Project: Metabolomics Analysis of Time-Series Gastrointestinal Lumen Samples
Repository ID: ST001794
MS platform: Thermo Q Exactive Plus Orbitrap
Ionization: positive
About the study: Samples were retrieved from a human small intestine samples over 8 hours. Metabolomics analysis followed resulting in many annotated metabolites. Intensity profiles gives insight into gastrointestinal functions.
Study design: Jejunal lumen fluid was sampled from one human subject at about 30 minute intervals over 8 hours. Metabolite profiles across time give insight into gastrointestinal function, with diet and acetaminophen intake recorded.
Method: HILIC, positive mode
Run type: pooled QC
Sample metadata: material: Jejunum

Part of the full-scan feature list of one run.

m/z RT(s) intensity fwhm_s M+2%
317.0851 457 9.7e5 3 -
255.0983 457 5.1e5 3 -
330.2032 457 4.7e5 3 -
214.0301 457 3.6e5 6 -
311.1221 457 3.6e5 3 -
103.0868 457 2.5e5 2 -
118.0654 458 1.7e6 2 -
244.0799 458 6.8e5 13 -
88.1123 458 7.1e5 10 -
187.1082 458 6.5e5 3 -
204.0565 460 2.2e6 10 -
70.0654 460 1.3e6 3 -
219.0271 460 7.5e5 10 -
383.1170 460 5.6e5 9 -
203.0643 460 2.3e5 9 -
214.1480 460 5.1e5 31 -
223.1084 460 5.1e5 2 -
194.1181 461 2.0e6 16 -
267.1347 461 2.6e5 3 -
359.2297 461 2.2e5 3 -
70.0653 461 1.3e6 2 -
117.1389 461 7.1e5 25 -
214.0346 461 4.3e5 4 -
180.0871 462 4.0e5 9 -
293.0574 462 2.5e6 2 4
315.0394 462 4.3e5 2 -
207.0593 462 2.3e5 3 -
237.1216 462 2.2e5 4 -
246.0955 463 1.1e6 3 -
158.0676 463 3.2e5 11 -
141.1389 464 1.0e6 39 -
88.0759 465 2.1e6 8 -
115.1233 465 1.8e6 12 -
180.0496 465 9.7e5 7 -
72.0810 465 9.6e5 8 -
160.0972 466 1.3e6 3 -
116.0708 466 3.5e5 2 -
226.0456 467 4.6e5 6 -
80.1311 467 9.4e5 1 -
362.0210 467 2.2e5 5 -
90.9768 468 1.9e6 2 -
215.1395 468 1.7e6 5 -
64.0161 468 8.8e5 2 -
146.0928 468 6.1e5 4 -
158.9644 468 1.6e6 2 -
141.0007 468 1.6e6 3 -
122.1085 468 1.2e6 2 -
182.0817 469 1.7e6 10 -
189.1238 469 1.1e6 8 -
203.1396 469 8.9e5 10 -
241.1553 469 7.9e5 18 -
77.1092 469 7.7e5 8 -
140.0685 469 7.0e5 21 -
233.1502 469 5.0e5 11 -
169.1703 469 4.0e5 77 -
88.0760 469 1.9e6 2 -
260.1613 469 2.8e5 6 -
230.1585 469 2.7e5 8 -
125.1305 470 2.3e5 10 -
124.1182 470 4.6e5 9 -
188.1171 470 3.3e5 8 -
64.0161 471 2.3e6 4 -
498.9023 471 1.3e6 10 -
146.1179 471 6.3e5 10 -
770.8528 471 5.4e5 10 -
157.0839 471 2.6e5 7 -
345.1301 471 2.3e5 8 -
238.0883 471 2.2e5 8 -
702.8651 472 6.4e5 10 -
214.1469 472 5.3e5 8 -
218.1520 472 4.9e5 8 -
246.1455 472 3.0e5 8 -
804.8454 472 2.3e5 4 -
64.0161 472 2.4e6 2 -
294.9397 472 2.1e6 6 -
430.9147 472 2.1e6 11 -
118.0653 472 1.8e6 2 -
170.1007 472 1.7e6 8 -
566.8900 472 1.0e6 10 -
184.0949 472 6.8e5 9 -
634.8777 472 6.7e5 11 -
160.0348 472 6.2e5 7 -
167.0788 472 6.0e5 6 -
306.0759 472 5.2e5 10 -
266.1606 472 5.0e5 8 -
838.8404 472 4.1e5 9 -
273.0564 472 3.6e5 8 -
220.1677 472 3.2e5 6 -
304.0597 472 3.2e5 4 -
104.9925 472 3.0e5 5 -
736.8575 472 2.7e5 7 -
298.0257 472 2.4e5 11 -
225.0352 473 8.7e5 6 -
211.1058 473 4.3e5 8 -
271.0407 473 3.6e5 7 -
173.0788 473 3.1e5 11 -
185.1151 473 2.9e5 4 -
104.0708 473 2.3e5 9 -
214.0310 474 6.0e5 10 -
219.1344 474 7.6e5 4 -
347.0957 474 5.0e5 10 -
144.1023 474 2.8e5 4 -
70.0653 475 2.1e6 4 -
387.1481 475 4.9e5 4 -
359.2297 475 2.4e5 2 -
155.0818 476 2.7e5 3 -
141.0007 476 2.4e6 9 -
97.0762 477 2.3e5 6 -
72.0809 477 2.1e6 18 -
259.0932 478 4.8e5 3 -
112.0952 478 4.2e5 23 -
116.1266 478 2.4e5 16 -
90.9768 478 2.2e6 3 -
214.0306 478 5.4e5 2 -
101.0793 478 4.7e5 63 -
425.2516 478 3.5e5 6 -
143.1546 479 7.6e5 84 -
243.1345 479 2.3e5 2 -
118.0653 479 2.5e6 9 -
134.1178 479 9.9e5 49 -
98.0966 479 5.8e5 33 -
310.1768 479 3.6e5 6 -
334.1980 479 3.1e5 3 -
437.1644 479 2.9e5 2 -
115.1232 480 2.4e6 22 -
182.1657 480 2.4e6 17 -
479.1381 480 1.3e6 2 -
100.1123 480 1.1e6 11 -
397.1324 480 9.0e5 2 -
411.1481 480 5.6e5 2 -
214.0349 480 5.5e5 9 -
295.1296 480 4.2e5 3 -
271.0406 480 3.0e5 2 -
141.1389 480 1.9e6 17 -
167.1547 480 1.1e6 74 -
156.1499 480 5.2e5 37 -
383.1170 480 4.5e5 2 -
90.9768 480 3.3e5 11 -
253.1190 480 2.8e5 2 -
233.0637 480 2.5e5 3 -
332.1822 480 2.3e5 5 -
145.1703 481 1.7e6 12 -
349.1113 481 6.0e5 2 -
96.0810 481 6.0e5 48 -
157.1340 481 3.8e5 19 -
511.1643 481 3.1e5 4 -
235.1059 481 2.9e5 7 -
223.1083 481 2.7e5 3 -
97.0763 481 3.0e5 13 -
302.1718 481 2.5e5 5 -
219.1344 482 1.7e6 3 -
117.1389 482 1.2e6 43 -
122.0967 482 6.9e5 8 -
185.1653 482 4.4e5 20 -
184.1813 482 2.1e6 29 -
290.1718 482 3.3e5 3 -
320.1824 482 2.5e5 3 -
122.0814 482 2.5e5 4 -
261.1451 483 9.9e5 2 -
95.0493 483 4.8e5 52 -
214.1446 483 4.7e5 7 -
247.1296 483 3.7e5 3 -
209.0901 483 3.0e5 2 -
183.1689 483 2.9e5 13 -
210.1971 483 2.1e6 19 -
114.0916 483 1.8e6 41 -
197.0901 483 5.7e5 4 -
429.2353 483 2.2e5 4 -
100.1123 483 9.5e5 38 -
294.1455 483 4.2e5 3 -
144.1386 483 3.4e5 33 -
260.1519 483 2.7e5 43 -
373.2818 483 2.5e5 2 -
118.0653 484 2.4e6 9 -
70.0654 484 2.1e6 2 -
75.0936 484 3.0e5 29 -
600.3142 484 2.8e5 3 -
214.0328 484 5.8e5 7 -
212.2126 484 2.6e5 18 -
175.1081 485 2.1e6 4 -
145.1702 485 1.6e6 4 -
349.1512 485 2.2e5 2 -
256.0822 485 1.7e6 2 -
77.0388 485 1.6e6 26 -
114.1110 485 4.7e5 35 -
124.0396 485 4.3e5 2 -
223.0931 485 3.9e5 2 -
344.1821 485 2.8e5 3 -
198.0893 485 2.5e5 3 -
72.0809 486 2.0e6 39 -
365.1063 486 1.4e6 5 -
277.0858 486 7.7e5 3 -
268.1508 486 4.8e5 2 -
74.1083 486 4.6e5 16 -
327.0919 486 2.9e5 3 -
322.1437 486 2.8e5 2 -
226.1193 486 2.7e5 3 -
117.1106 486 2.4e5 15 -
283.1291 486 3.1e5 3 -
329.1828 487 2.3e5 3 -
260.1612 487 1.2e6 3 -
282.1431 487 5.2e5 3 -
247.1295 487 4.3e5 3 -
349.1113 487 3.2e5 4 -
258.1092 488 1.6e6 3 -
145.1703 488 1.3e6 2 -
276.1562 488 1.1e6 3 -
303.1672 488 7.2e5 3 -
280.0912 488 5.6e5 2 -
261.1451 488 5.4e5 3 -
298.1381 488 3.8e5 4 -
318.1667 488 2.2e5 4 -
118.0865 488 2.1e6 7 -
265.1223 488 8.9e5 4 -
581.2075 488 5.9e5 3 -
325.1492 488 2.5e5 3 -
214.1449 489 5.4e5 3 -
168.0748 489 3.0e5 2 -
146.0927 489 2.5e5 2 -
219.1344 490 1.8e6 4 -
145.1703 490 1.4e6 31 -
320.1824 490 1.1e6 3 -
88.1123 490 5.7e5 18 -
290.1718 490 5.3e5 3 -
214.0338 490 5.2e5 3 -
279.1381 490 5.1e5 3 -
405.2354 490 3.9e5 2 -
479.1383 490 3.8e5 3 -
287.1043 490 3.6e5 4 -
337.1115 490 3.2e5 3 -
342.1645 490 3.0e5 3 -
266.1603 490 2.6e5 2 -
312.1539 490 2.2e5 2 -
141.1389 490 1.5e6 27 -
239.1033 490 3.0e5 2 -
280.1298 491 2.9e5 2 -
494.8127 491 2.2e5 12 -
154.0590 491 2.1e6 2 -
176.0921 491 1.0e6 2 -
292.2026 491 2.6e5 4 -
176.0411 491 2.5e5 2 -
285.1288 492 4.4e5 2 -
288.1476 492 3.5e5 2 -
269.1846 492 1.1e6 2 -
157.0779 492 1.1e6 3 -
133.0741 492 1.0e6 3 -
136.0485 492 8.8e5 3 -
377.2150 492 4.0e5 3 -
139.0672 492 3.9e5 3 -
244.1412 492 2.4e5 3 -
114.0664 492 2.3e5 3 -
118.0865 493 2.3e6 4 -
465.2830 493 8.0e5 4 -
136.0930 493 5.7e5 3 -
348.1774 493 4.3e5 3 -
278.1176 493 3.5e5 3 -
775.3974 493 2.4e5 2 -
134.0192 493 2.2e5 5 -
229.1188 493 2.2e5 3 -
260.1612 493 2.5e6 2 -
118.0654 493 2.4e6 8 -
268.1274 493 1.9e6 3 -
282.1431 493 1.9e6 2 -
342.1566 493 6.4e5 3 -
217.1299 493 6.3e5 3 -
366.2144 493 6.2e5 4 -
303.1459 493 4.8e5 6 -
680.3604 493 3.9e5 2 -
658.3782 493 3.4e5 2 -
511.1644 493 3.0e5 3 -
325.1764 493 2.7e5 4 -
228.1347 493 2.6e5 3 -
283.1297 493 2.6e5 3 -
289.1403 493 2.2e5 5 -
227.1008 493 1.9e6 2 -
146.0815 493 1.1e6 4 -
270.1456 493 7.0e5 5 -
361.2092 493 5.4e5 2 -
511.2498 493 2.9e5 2 -
138.0442 493 2.9e5 5 -
320.1250 493 2.4e5 3 -
314.1717 494 1.9e6 5 -
187.1081 494 1.4e6 6 -
383.1909 494 7.5e5 3 -
247.0932 494 5.9e5 2 -
359.2661 494 5.2e5 3 -
209.0902 494 5.1e5 4 -
276.1563 494 4.2e5 2 -
440.2513 494 4.1e5 3 -
298.1381 494 3.9e5 2 -
198.0879 494 3.9e5 2 -
424.2172 494 2.5e5 2 -
223.0931 494 2.3e5 2 -
137.0380 494 3.1e5 5 -
349.1114 494 2.3e5 3 -
266.1605 495 2.1e6 3 -
337.1113 495 8.0e5 4 -
270.0857 495 2.2e5 2 -
176.0921 495 1.1e6 3 -
239.1012 495 3.5e5 11 -
291.1435 496 2.4e5 4 -
115.1232 496 1.5e6 12 -
77.0387 496 1.5e6 5 -
479.1382 496 1.2e6 3 -
269.1115 497 9.2e5 2 -
229.1188 497 7.9e5 2 -
636.3005 497 3.4e5 3 -
321.0798 497 2.5e5 3 -
658.2822 497 2.2e5 3 -
118.0653 497 2.4e6 1 -
281.1139 497 1.1e6 2 -
244.0934 497 5.9e5 2 -
320.1825 497 4.1e5 3 -
389.1442 497 2.3e5 2 -
307.1007 498 7.2e5 3 -
118.0865 498 2.2e6 5 -
214.0360 498 4.6e5 10 -
381.1774 498 3.3e5 3 -
367.1983 498 2.3e5 5 -
263.0745 499 1.5e6 3 -
214.1022 499 9.5e5 17 -
214.0711 499 3.6e5 31 -
83.0605 500 8.1e5 30 -
431.3852 500 2.5e5 9 -
77.0387 500 1.4e6 2 -
118.0653 501 2.4e6 9 -
118.0615 501 1.8e6 2 -
456.3191 501 5.0e5 4 -
306.1667 501 4.3e5 3 -
276.1561 501 3.4e5 3 -
60.0447 501 4.5e5 28 -
318.1668 501 2.3e5 6 -
156.9641 501 2.1e5 7 -
246.1455 502 1.2e6 3 -
77.0387 502 1.6e6 11 -
214.1443 502 4.4e5 2 -
268.1274 502 3.4e5 3 -
362.1929 502 3.4e5 3 -
206.1029 502 3.3e5 4 -
406.1329 502 1.3e6 3 -
102.0552 503 1.0e6 2 -
489.2830 503 1.7e6 3 -
335.0955 503 9.7e5 4 -
164.0297 503 6.5e5 5 -
280.1397 503 4.5e5 15 -
382.2459 503 3.8e5 3 -
397.1704 503 2.8e5 3 -
377.0852 503 2.6e5 5 -
124.0910 503 2.2e5 3 -
118.0865 504 2.1e6 7 -
112.0871 504 8.4e5 5 -
176.0921 504 5.0e5 3 -
203.1142 504 4.7e5 3 -
107.0866 504 4.6e5 3 -
79.0916 504 4.3e5 3 -
142.0478 504 2.9e5 2 -
294.1455 504 2.6e5 3 -
169.0612 504 2.5e5 4 -
310.1404 504 1.1e6 3 -
244.1299 504 7.7e5 3 -
332.1226 504 3.8e5 2 -
293.0850 504 2.6e5 2 -
291.0957 505 5.4e5 2 -
369.1754 505 4.3e5 4 -
247.1295 505 1.3e6 3 -
269.1136 505 1.1e6 3 -
60.0447 505 5.7e5 11 -
347.1933 505 2.8e5 5 -
343.1983 505 2.2e5 6 -
288.1560 506 5.2e5 3 -
148.0430 506 4.1e5 2 -
412.1811 506 2.5e5 4 -
214.0313 506 5.9e5 7 -
333.1776 507 2.0e6 3 -
355.1596 507 1.4e6 3 -
510.2544 507 2.6e5 3 -
596.3312 507 2.7e5 3 -
444.2462 507 2.4e5 3 -
262.1406 507 2.2e5 3 -
183.0745 508 6.5e5 3 -
273.1088 508 1.3e6 3 -
311.1245 508 4.4e5 4 -
74.1081 508 2.8e5 3 -
254.1118 508 2.8e5 3 -
297.1090 508 2.3e5 3 -
205.1188 509 1.7e6 3 -
115.1232 509 1.2e6 48 -
232.1298 509 5.6e5 3 -
276.1563 509 5.0e5 6 -
296.1248 509 4.2e5 3 -
304.1510 509 2.8e5 7 -
318.1069 509 2.8e5 3 -
396.1864 509 2.8e5 6 -
374.2043 509 2.3e5 3 -
75.1001 509 1.4e6 3 -
204.0985 509 9.4e5 3 -
265.1223 510 9.7e5 3 -
306.1667 510 6.5e5 3 -
328.1486 510 2.8e5 3 -
401.2878 510 2.6e5 3 -
